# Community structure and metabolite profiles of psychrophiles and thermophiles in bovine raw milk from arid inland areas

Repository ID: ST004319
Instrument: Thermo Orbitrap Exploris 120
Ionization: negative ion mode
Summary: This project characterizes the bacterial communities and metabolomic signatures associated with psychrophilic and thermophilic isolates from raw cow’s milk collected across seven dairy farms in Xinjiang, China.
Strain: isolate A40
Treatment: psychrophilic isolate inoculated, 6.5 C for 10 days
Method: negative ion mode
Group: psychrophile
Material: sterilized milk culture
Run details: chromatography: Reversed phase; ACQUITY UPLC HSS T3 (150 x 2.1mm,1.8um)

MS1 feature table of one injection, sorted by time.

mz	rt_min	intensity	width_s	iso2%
152.0359	0.38	1.0e4	3	-
306.1207	0.38	1.0e4	7	-
512.9685	0.39	1.1e4	2	-
170.9940	0.39	1.0e4	3	-
350.8757	0.39	1.0e4	3	-
173.0365	0.39	1.5e4	6	-
376.8588	0.39	1.0e4	7	-
147.0668	0.40	1.1e4	15	-
116.9243	0.40	2.6e4	10	-
212.1046	0.40	1.1e4	4	-
174.9615	0.40	1.0e4	7	-
132.9240	0.41	3.0e4	17	-
114.9346	0.42	1.4e5	10	-
388.8825	0.42	1.2e4	5	-
131.0719	0.42	1.0e4	11	-
350.8756	0.42	1.0e4	6	-
293.2135	0.43	1.8e4	17	-
138.0202	0.44	1.3e4	39	-
178.9036	0.44	1.2e4	15	-
112.0045	0.44	1.0e4	17	-
491.3434	0.45	1.6e4	4	-
425.9905	0.45	1.2e4	26	-
220.9609	0.45	1.2e4	14	-
115.9212	0.45	1.3e4	19	-
226.9284	0.45	1.3e4	24	-
198.0049	0.46	1.2e4	5	-
102.0283	0.46	1.1e4	30	-
212.1045	0.46	1.0e4	4	-
129.0563	0.48	1.4e5	22	-
116.9235	0.48	2.1e4	3	-
349.0084	0.48	1.6e4	12	-
278.2218	0.48	1.2e4	12	-
466.8595	0.48	1.2e4	2	-
182.0104	0.48	1.1e4	17	-
318.8887	0.48	1.0e4	3	-
287.9124	0.48	1.0e4	10	-
194.8974	0.49	7.2e4	8	-
100.9341	0.49	4.6e4	14	-
193.0514	0.49	1.6e4	5	-
179.0355	0.49	1.3e4	8	-
